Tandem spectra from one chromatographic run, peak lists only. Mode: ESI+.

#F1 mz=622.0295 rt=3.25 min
292.0112 12
393.9770 8
413.9839 17
499.1533 10
534.6482 9
539.0082 8
540.0054 14
557.5486 11
558.0237 8
622.0281 100

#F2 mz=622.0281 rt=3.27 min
212.9167 7
214.0035 6
247.9037 5
269.9415 5
329.9569 7
333.9641 7
540.0109 8
556.0673 6
619.1968 7
622.0310 100

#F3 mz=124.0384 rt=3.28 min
102.9697 4
124.0395 100

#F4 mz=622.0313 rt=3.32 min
184.0779 8
251.0368 9
269.9362 9
396.9478 10
437.1932 12
462.8688 10
578.4594 9
581.4998 9
619.3894 13
622.0250 100

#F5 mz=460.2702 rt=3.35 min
119.0852 78
135.0822 68
220.7576 7
255.7821 7
277.1091 6
281.1399 7
415.2115 100
416.2152 18
430.9942 6
460.2732 40

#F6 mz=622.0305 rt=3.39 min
204.9720 13
269.9412 14
303.0105 12
309.8971 10
358.2699 12
475.9890 11
540.0004 11
558.0341 12
574.0104 10
622.0269 100

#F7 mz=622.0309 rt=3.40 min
246.9151 11
250.9104 9
273.9368 12
354.1714 10
355.1589 9
429.2614 10
540.0098 14
590.1650 8
619.4218 10
622.0271 100

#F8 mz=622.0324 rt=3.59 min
212.9221 8
248.9242 11
248.9805 11
301.0778 8
309.9552 10
477.9934 9
479.0151 9
540.0086 15
545.5027 9
622.0309 100

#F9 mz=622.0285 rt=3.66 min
125.9910 10
222.9633 16
267.9409 10
393.9806 15
394.0472 11
427.9107 10
458.0766 11
510.3334 10
540.0135 12
622.0273 100

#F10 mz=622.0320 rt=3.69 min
210.9186 9
289.9183 8
331.9569 9
355.9773 8
455.9839 12
468.6954 9
488.8532 10
558.0172 13
570.0270 8
622.0287 100

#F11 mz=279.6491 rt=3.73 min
86.0983 35
149.0100 26
181.0303 36
184.0734 100
209.9639 24
220.9005 34
240.1003 92
241.0166 40
250.1090 26
255.0026 25

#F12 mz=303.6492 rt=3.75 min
81.0713 43
106.0917 42
116.9838 36
125.0002 45
130.9374 36
213.9736 32
221.0746 31
240.1040 100
259.9979 40
284.2949 50

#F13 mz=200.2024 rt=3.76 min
115.9760 6
128.9496 5
134.9909 3
156.1313 3
156.9851 3
159.0184 3
176.9727 10
200.2035 100

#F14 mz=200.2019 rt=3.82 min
112.9703 11
113.9779 17
120.9594 9
133.0025 11
138.0706 11
144.1292 8
158.0029 10
159.9468 13
178.1120 11
200.2033 100

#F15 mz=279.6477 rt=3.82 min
104.1057 48
112.9938 33
136.9330 24
154.9436 17
180.9605 18
184.0732 100
198.9705 33
216.9742 22
228.9867 30
240.0963 28

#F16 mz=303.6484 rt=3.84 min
104.1086 31
139.0080 26
167.0458 47
169.0169 24
184.0750 100
216.9819 24
240.0906 38
240.2735 32
289.1550 31
289.6812 26

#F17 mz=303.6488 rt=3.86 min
104.1086 78
125.0016 30
131.0043 36
167.0432 27
184.0729 100
216.9817 38
228.9803 41
240.0959 41
245.0668 23
258.0495 26

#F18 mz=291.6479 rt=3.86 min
104.1071 100
112.9916 26
118.9213 29
125.0005 24
180.9609 23
184.0708 81
185.0797 23
198.9724 28
228.9770 40
240.0987 30

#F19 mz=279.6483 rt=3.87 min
118.9213 21
154.9447 23
167.0219 41
184.0744 100
210.0564 22
211.0658 20
257.9263 21
258.8110 21
263.2375 25
270.0437 23

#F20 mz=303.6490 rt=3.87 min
104.1025 58
125.0002 56
162.9476 56
180.9568 46
184.0744 71
198.9683 100
212.2427 56
217.9876 45
228.9838 51
240.1012 64

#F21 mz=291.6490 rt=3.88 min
104.0496 21
125.0009 31
139.0090 21
147.0016 22
158.0443 26
166.0655 20
184.0737 100
198.9727 42
216.9765 22
218.9354 29

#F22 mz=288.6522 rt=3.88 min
79.0579 41
104.1048 44
154.9442 50
168.0789 31
176.9773 36
184.0712 100
240.0960 50
256.0061 33
271.1263 35
276.0164 31

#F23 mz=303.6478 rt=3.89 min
104.1084 55
113.0561 43
159.0518 38
182.0268 41
184.0713 33
187.9701 41
198.9704 100
214.0571 39
238.9331 39
240.1030 51

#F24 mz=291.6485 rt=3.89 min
100.9943 50
104.1087 56
132.0493 73
139.0301 47
154.9392 45
158.0352 55
167.0482 58
184.0809 100
250.9981 52
283.1303 80

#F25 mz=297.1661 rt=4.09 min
156.9754 48
157.9949 52
196.9314 85
272.9984 100
274.0108 55
276.7733 52
277.1531 78
281.9596 49
294.1464 49
297.1667 64

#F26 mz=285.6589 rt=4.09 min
163.0124 100
199.9529 61
199.9844 68
226.2188 95
227.2282 62
247.1106 57
266.0414 59
266.9153 70
268.1501 93
277.1543 62

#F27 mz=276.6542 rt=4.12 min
99.1203 49
130.9979 32
167.0484 36
179.9329 43
180.9563 32
184.0761 90
198.9645 41
267.7714 44
268.1492 100
271.9844 32

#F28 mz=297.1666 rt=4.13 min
104.1099 66
184.0728 35
199.9385 42
239.2381 50
240.2437 34
252.9549 42
256.0060 100
270.9694 44
274.0259 50
295.1436 55

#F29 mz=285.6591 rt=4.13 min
104.1066 53
124.9965 28
184.0750 59
198.9657 36
210.9747 42
216.9785 34
226.2268 21
276.1343 30
276.8523 28
277.1542 100

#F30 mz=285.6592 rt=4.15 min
86.0991 43
154.9479 61
167.0205 37
180.9588 44
184.0801 100
209.9304 34
254.9964 65
267.2444 43
277.1570 54
282.0145 35

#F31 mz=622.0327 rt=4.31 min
184.0793 34
295.2308 11
369.1931 12
478.0022 15
504.8943 11
539.9941 22
573.3604 14
619.0370 12
619.3657 35
622.0332 100

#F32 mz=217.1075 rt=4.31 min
117.9887 10
133.9319 12
150.9947 15
151.9444 9
153.0665 19
173.8903 14
177.0938 9
193.0057 9
202.9851 14
217.1046 100

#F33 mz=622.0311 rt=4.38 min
154.9294 12
186.9696 11
246.9267 11
337.2407 10
475.9880 11
507.2657 10
540.0074 23
572.4312 10
619.3633 21
622.0296 100

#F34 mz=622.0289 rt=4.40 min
104.1092 16
224.9857 6
245.9400 14
247.9314 6
315.0384 8
373.9811 7
442.3346 6
520.8299 8
619.3729 9
622.0247 100

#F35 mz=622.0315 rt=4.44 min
136.0081 9
173.0285 10
272.0339 9
311.9498 12
475.9978 11
477.9825 11
513.2470 11
539.9991 14
620.3744 10
622.0275 100

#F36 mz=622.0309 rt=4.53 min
117.0914 8
253.0905 9
306.9542 8
393.9638 14
435.8761 12
477.9844 11
542.0325 10
571.9051 8
595.0079 7
622.0298 100

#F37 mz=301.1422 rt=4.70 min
114.0541 9
135.1292 11
205.8860 10
218.9856 7
235.9010 7
254.0059 8
254.2502 8
286.1970 9
297.0212 7
301.1451 100

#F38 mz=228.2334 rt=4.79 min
119.9798 17
136.9560 6
147.0431 8
149.9860 6
162.0020 7
163.9702 10
181.0105 12
186.9499 6
206.9663 8
228.2333 100

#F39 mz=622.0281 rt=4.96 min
184.0767 19
286.1141 11
465.4674 11
467.2867 13
540.0030 22
558.0107 11
563.7606 13
569.5295 10
620.3886 12
622.0301 100

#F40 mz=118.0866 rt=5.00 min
108.0135 2
118.0867 100

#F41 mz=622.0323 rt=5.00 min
184.0767 17
266.9435 7
316.8350 9
355.7908 7
361.7634 8
458.7544 11
484.7253 7
618.6797 7
620.4017 14
622.0328 100

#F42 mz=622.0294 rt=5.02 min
184.0872 10
234.9209 11
237.0715 10
247.9421 10
342.9608 10
376.8749 13
475.9944 12
548.3089 10
620.3995 11
622.0315 100

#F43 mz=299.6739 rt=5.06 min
154.9421 28
163.9495 17
184.0736 42
210.9698 18
231.1111 16
249.9218 17
259.2764 16
291.1775 77
296.0696 18
299.6723 100

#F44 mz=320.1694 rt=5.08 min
137.1304 44
184.0695 62
198.9646 43
240.1082 47
290.8986 47
291.1678 67
296.0568 54
299.6759 100
299.9663 46
311.1808 60

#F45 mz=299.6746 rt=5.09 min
139.0319 18
184.9393 18
216.9753 27
233.9012 22
244.0315 28
254.9930 41
290.7460 20
290.8907 36
291.1777 31
299.6735 100

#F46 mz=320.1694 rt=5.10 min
85.0985 26
228.9752 39
246.9995 33
287.1685 27
291.1636 61
299.8865 25
308.6648 100
311.1882 24
314.0628 27
320.1678 24

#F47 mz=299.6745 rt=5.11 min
154.9432 35
167.0515 25
184.0704 47
192.9588 34
225.0446 24
234.9121 25
275.0247 26
282.1660 45
284.2629 25
291.1664 100

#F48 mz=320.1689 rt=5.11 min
124.9991 89
165.0332 91
184.0672 100
240.9451 68
272.8859 62
281.9090 57
288.9128 57
291.1623 72
311.1830 58
314.0687 57

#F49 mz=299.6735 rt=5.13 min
86.0641 63
125.0020 52
155.0920 50
158.0309 58
198.9624 92
228.9784 100
257.9223 56
275.9755 58
280.9090 58
290.8914 71

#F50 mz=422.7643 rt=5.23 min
190.9617 12
331.1742 12
331.2111 16
343.1969 27
344.9381 11
367.1973 100
368.1992 29
385.2044 22
420.2766 12
422.7581 43

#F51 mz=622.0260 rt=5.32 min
184.0679 20
315.0105 10
394.2451 9
419.7336 12
455.9933 9
477.9941 11
483.7202 10
540.0106 10
619.3556 21
622.0306 100

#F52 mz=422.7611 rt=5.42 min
86.0950 9
140.1426 10
163.0196 9
320.8878 10
331.2248 16
343.1883 12
359.2409 9
367.1964 100
385.2082 15
422.7608 20

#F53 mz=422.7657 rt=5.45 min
86.0935 15
87.1029 9
140.1457 15
317.0797 9
343.1910 15
348.8734 10
367.1956 100
368.2031 10
385.2118 17
422.7662 31

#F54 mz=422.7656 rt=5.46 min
140.1446 17
164.0153 10
204.9155 11
229.0749 10
304.8754 10
343.1938 30
367.1956 100
368.1994 18
385.2173 21
419.2834 10

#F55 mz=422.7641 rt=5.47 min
86.1004 24
184.0724 15
282.1129 14
283.2660 15
331.2166 18
343.1910 16
367.1955 100
368.2005 63
406.3183 13
422.7679 89

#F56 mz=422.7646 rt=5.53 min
163.0191 24
213.1209 12
344.2028 10
361.2075 15
367.1942 100
368.1928 24
376.0448 11
389.4490 11
420.2772 11
422.7606 40

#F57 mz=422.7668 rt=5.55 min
123.1173 11
233.8849 10
307.8639 11
331.2223 13
343.1990 20
367.1937 100
367.3177 11
394.8473 11
399.2450 11
422.7655 49

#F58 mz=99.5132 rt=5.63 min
79.0166 16
88.0229 47
90.9474 26
97.0079 100

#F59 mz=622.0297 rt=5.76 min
120.0900 8
184.0739 33
315.8780 8
374.8819 10
407.1902 9
558.0203 8
599.5914 9
619.4433 100
620.4544 51
622.0304 88

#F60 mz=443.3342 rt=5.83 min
153.1655 4
194.0301 4
196.8175 4
326.1843 5
372.2158 6
382.2727 5
399.8253 7
402.7221 5
441.2279 4
443.3352 100

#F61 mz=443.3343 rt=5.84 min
136.9314 4
170.9903 4
279.8456 4
332.4090 4
363.8267 4
375.1476 5
393.2313 5
419.9095 4
421.7717 4
443.3343 100

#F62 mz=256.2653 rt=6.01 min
95.0875 8
114.9524 9
119.0495 9
174.8805 9
174.8970 16
201.0248 8
217.8808 9
233.9019 29
243.0836 8
256.2670 100

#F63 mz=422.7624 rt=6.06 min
163.0138 14
343.1945 19
355.8860 11
361.2058 16
367.1579 11
367.1963 100
368.2077 20
380.2369 12
419.2686 12
422.7617 34

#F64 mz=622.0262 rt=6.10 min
97.0682 10
274.9369 16
313.7859 8
331.7569 8
455.7274 9
455.9851 11
457.9995 8
491.6017 8
506.3592 11
622.0272 100

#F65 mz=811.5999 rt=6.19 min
184.0739 100
185.0779 8
807.5748 10
808.5701 7
811.6031 10

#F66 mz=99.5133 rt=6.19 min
87.0043 85
88.0053 100
96.0086 69
97.0104 63
98.0061 42

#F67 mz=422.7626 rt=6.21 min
175.0471 8
239.0130 9
331.2210 7
343.1989 15
362.2315 7
367.1956 100
379.1673 8
385.2086 14
398.8093 8
422.7569 12

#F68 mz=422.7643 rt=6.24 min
87.0999 22
100.1120 20
119.0217 23
343.1932 30
367.1962 100
368.2072 47
375.3211 24
385.2088 29
420.7588 28
422.7672 46

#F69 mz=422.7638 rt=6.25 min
146.9942 8
339.2236 13
343.1966 21
367.1948 100
368.1995 37
385.2126 14
387.4785 9
419.2498 18
419.7077 9
422.7619 54

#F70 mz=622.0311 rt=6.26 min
184.0704 19
188.0413 15
265.9414 16
316.9754 13
343.2004 12
462.9526 12
540.0033 24
563.7235 15
619.3753 12
622.0279 100

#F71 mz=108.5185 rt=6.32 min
87.0049 100
88.0064 26
97.0108 29
106.0139 43

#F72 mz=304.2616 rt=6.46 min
113.0619 10
198.0953 6
202.8698 5
216.8838 6
232.8747 5
251.9105 5
258.8630 4
280.9008 4
285.7426 9
304.2599 100

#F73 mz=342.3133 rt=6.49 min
100.0765 13
109.0980 11
125.1342 8
135.1143 22
247.2371 9
265.2510 8
282.2802 100
283.2832 20
301.2514 45
301.7535 9

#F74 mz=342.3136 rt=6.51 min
81.0736 10
109.1006 7
114.0979 9
190.0322 7
247.2425 11
265.2506 14
282.2805 100
283.2826 26
301.2527 30
303.7448 7

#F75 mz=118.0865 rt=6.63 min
114.9542 2
118.0863 100

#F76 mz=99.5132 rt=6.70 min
74.9345 16
79.0183 21
87.0054 97
88.0068 35
89.0063 20
97.0091 100

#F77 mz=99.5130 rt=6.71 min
87.0068 30
88.0035 38
97.0108 100
98.0089 53

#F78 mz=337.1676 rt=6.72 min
140.9858 20
157.0193 17
167.0103 18
167.0373 16
186.0057 18
189.0019 62
239.0323 21
239.0626 16
258.1056 20
337.1670 100

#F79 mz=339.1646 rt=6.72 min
171.0073 34
174.9948 21
184.9788 20
199.0265 24
203.0188 18
243.0597 20
337.1143 19
337.1677 100
337.2059 59
339.1628 30

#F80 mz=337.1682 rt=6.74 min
174.9900 23
184.9854 23
189.0053 28
191.0027 20
223.0201 17
226.0539 24
241.0563 19
253.0703 18
319.1967 19
337.1672 100

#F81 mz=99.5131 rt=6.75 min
87.0059 29
88.0046 20
96.0125 16
97.0103 100
97.0979 15
97.9957 19

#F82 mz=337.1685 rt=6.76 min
130.9995 19
140.9831 37
143.0044 16
155.0082 16
171.0060 16
174.9893 16
189.0085 35
191.0027 32
295.1219 18
337.1659 100

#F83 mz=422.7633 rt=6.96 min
86.0964 9
189.0312 9
258.8540 9
343.1919 22
361.2097 19
362.9085 13
367.1279 14
367.1930 100
385.2019 11
422.7613 27

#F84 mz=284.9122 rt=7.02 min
88.0790 55
89.0614 50
116.9747 67
200.0199 42
202.9043 64
210.8830 64
233.9081 97
234.9050 41
251.9105 65
261.8999 100

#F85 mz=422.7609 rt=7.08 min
86.0974 16
277.1170 12
331.2155 14
339.2151 23
343.1683 18
355.9410 12
361.2047 22
367.1979 100
368.1974 11
408.7971 12

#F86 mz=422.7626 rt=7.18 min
86.0954 22
171.0305 25
181.0296 24
215.0564 25
343.1978 41
344.1953 28
359.2410 27
361.2110 32
367.1916 100
368.1958 25

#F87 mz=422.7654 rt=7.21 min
163.0174 24
184.0746 23
216.9656 20
267.2695 20
287.1607 28
343.1991 50
357.1764 31
361.2088 58
367.1957 100
368.2010 31

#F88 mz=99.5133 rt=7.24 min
87.0037 23
88.0055 22
88.0225 24
92.9427 19
97.0121 100
97.0299 25
98.0104 32

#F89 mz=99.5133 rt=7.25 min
88.0050 90
96.0104 34
97.0104 100
98.0086 54

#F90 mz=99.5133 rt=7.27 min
88.0055 35
89.0053 13
96.0082 14
97.0103 100
97.0287 17
98.0110 17

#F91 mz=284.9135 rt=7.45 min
115.9660 41
211.9291 39
215.8994 36
217.8852 36
238.8838 48
243.8893 65
253.9082 38
261.8982 100
263.8871 46
279.9070 71

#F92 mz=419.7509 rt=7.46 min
163.0153 100
249.0403 60
296.2206 40
313.2077 44
339.2169 52
359.1539 50
362.1701 52
363.1720 47
367.2010 44
385.8427 44

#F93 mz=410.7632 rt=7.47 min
193.0983 12
219.0228 12
258.0016 11
301.1919 14
331.2190 17
343.1939 100
344.1764 11
344.1904 12
361.2024 43
410.7609 82

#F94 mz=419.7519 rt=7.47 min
86.0962 100
140.9858 55
184.0734 91
237.2296 69
300.8312 60
358.1711 55
359.1677 69
361.1807 63
367.1935 88
376.7952 49

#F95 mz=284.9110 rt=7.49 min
115.9631 81
116.1111 47
116.9684 40
230.8685 55
235.9019 61
261.8965 100
262.0761 53
262.8933 48
263.8914 44
279.9109 71

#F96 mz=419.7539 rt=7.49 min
163.0223 42
181.0145 43
184.0728 100
223.0241 70
229.0337 40
265.0861 37
359.1720 35
360.1736 38
361.1713 57
417.2276 35

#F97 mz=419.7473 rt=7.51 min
86.0960 66
163.0166 47
174.9896 49
184.0745 44
221.0891 38
223.0283 47
339.2232 50
361.1736 100
367.1895 50
373.8045 38

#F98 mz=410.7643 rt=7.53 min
86.0979 16
101.0611 8
177.0041 8
180.9539 9
184.0756 20
217.0709 8
295.2735 8
343.1926 100
344.2022 30
361.2091 44

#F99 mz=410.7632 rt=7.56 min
86.0984 41
136.9336 12
163.0155 20
263.0887 12
331.2215 24
343.1964 100
344.1980 32
361.2064 77
362.2111 23
410.7607 27

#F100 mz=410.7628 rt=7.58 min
163.0163 24
184.0731 24
229.0821 13
271.1542 17
343.1917 100
344.2012 29
348.2148 13
361.2091 42
362.2078 20
410.7628 98

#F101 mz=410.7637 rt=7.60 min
86.0956 12
124.9993 19
163.0181 26
339.2272 40
343.1957 84
344.1991 12
361.1601 12
361.2055 100
362.2107 14
410.7644 67

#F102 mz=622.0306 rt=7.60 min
117.0916 10
182.0246 11
220.0407 11
346.7906 12
477.9819 10
479.3459 9
556.0954 9
619.1862 9
619.3644 32
622.0344 100

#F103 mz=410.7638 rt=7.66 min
86.0990 13
184.0781 14
240.2342 10
331.2191 13
339.2234 12
343.1956 100
344.1975 18
361.2018 30
362.2088 10
410.7642 75

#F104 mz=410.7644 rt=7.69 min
86.0988 6
163.0173 19
184.0689 7
283.1492 8
331.2193 12
343.1951 100
344.2003 11
361.2089 42
362.2062 9
410.7674 43

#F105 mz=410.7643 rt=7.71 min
86.0964 27
186.9837 10
331.2114 15
343.0769 12
343.1974 100
344.2053 26
361.2066 77
362.2102 23
384.2198 12
410.7652 81

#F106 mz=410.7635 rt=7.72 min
92.9611 8
125.0011 11
163.0193 12
183.0348 7
331.2189 14
343.1958 100
344.1945 24
361.2058 55
362.2108 15
410.7602 45

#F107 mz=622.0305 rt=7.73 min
175.1170 15
193.0578 15
204.1613 17
455.9958 18
457.9829 16
533.1810 15
558.0118 17
619.3634 29
620.3719 21
622.0294 100

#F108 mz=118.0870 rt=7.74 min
76.9319 14
94.9454 4
97.0078 5
101.0148 5
118.0881 100

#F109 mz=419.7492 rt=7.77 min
86.0975 25
163.0157 27
181.0224 21
184.0741 53
358.1730 34
359.1577 23
361.1677 100
363.1692 40
364.1780 21
367.1935 22

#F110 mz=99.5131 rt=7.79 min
87.0027 12
88.0045 92
96.0090 18
96.9873 14
97.0098 100

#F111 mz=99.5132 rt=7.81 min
78.9974 15
87.9756 27
88.0028 50
89.0038 32
97.0107 100
97.9946 39

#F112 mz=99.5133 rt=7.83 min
88.0054 50
88.0406 23
89.0011 18
96.9856 20
97.0106 100

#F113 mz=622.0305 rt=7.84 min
169.9868 17
175.1368 13
246.9200 18
267.9367 22
287.9459 13
311.8352 15
475.9931 32
497.5980 14
540.0090 18
622.0282 100

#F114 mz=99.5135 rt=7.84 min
74.9345 6
83.0871 9
88.0063 27
89.0009 13
97.0102 100
98.0033 23

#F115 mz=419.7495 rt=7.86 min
178.9823 49
184.0748 55
219.0411 58
284.8405 42
350.1708 43
358.1708 68
359.1723 45
361.1659 100
362.1816 47
419.7540 47

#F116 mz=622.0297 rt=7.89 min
254.9238 14
269.9357 17
423.7676 14
452.7397 13
468.0454 13
530.7039 20
569.4363 14
619.3677 49
620.3261 15
622.0312 100

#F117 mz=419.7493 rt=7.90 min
86.0975 21
163.0199 31
184.0771 71
213.0638 21
229.0396 43
263.0659 22
339.2296 21
359.1651 47
361.1666 100
363.1632 45

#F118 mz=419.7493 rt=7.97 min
124.9991 62
163.0116 94
184.0726 100
189.0066 42
223.0269 55
358.1738 68
359.1640 49
361.1509 58
363.1393 42
419.7556 55

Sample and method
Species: Mus musculus
MS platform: maXis
Study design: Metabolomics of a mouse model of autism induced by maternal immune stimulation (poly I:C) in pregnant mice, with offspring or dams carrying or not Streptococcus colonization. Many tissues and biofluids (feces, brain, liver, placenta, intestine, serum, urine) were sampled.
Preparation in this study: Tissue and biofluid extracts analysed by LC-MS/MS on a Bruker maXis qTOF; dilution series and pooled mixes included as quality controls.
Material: serum
Treatment: poly I:C, no Streptococcus
Study: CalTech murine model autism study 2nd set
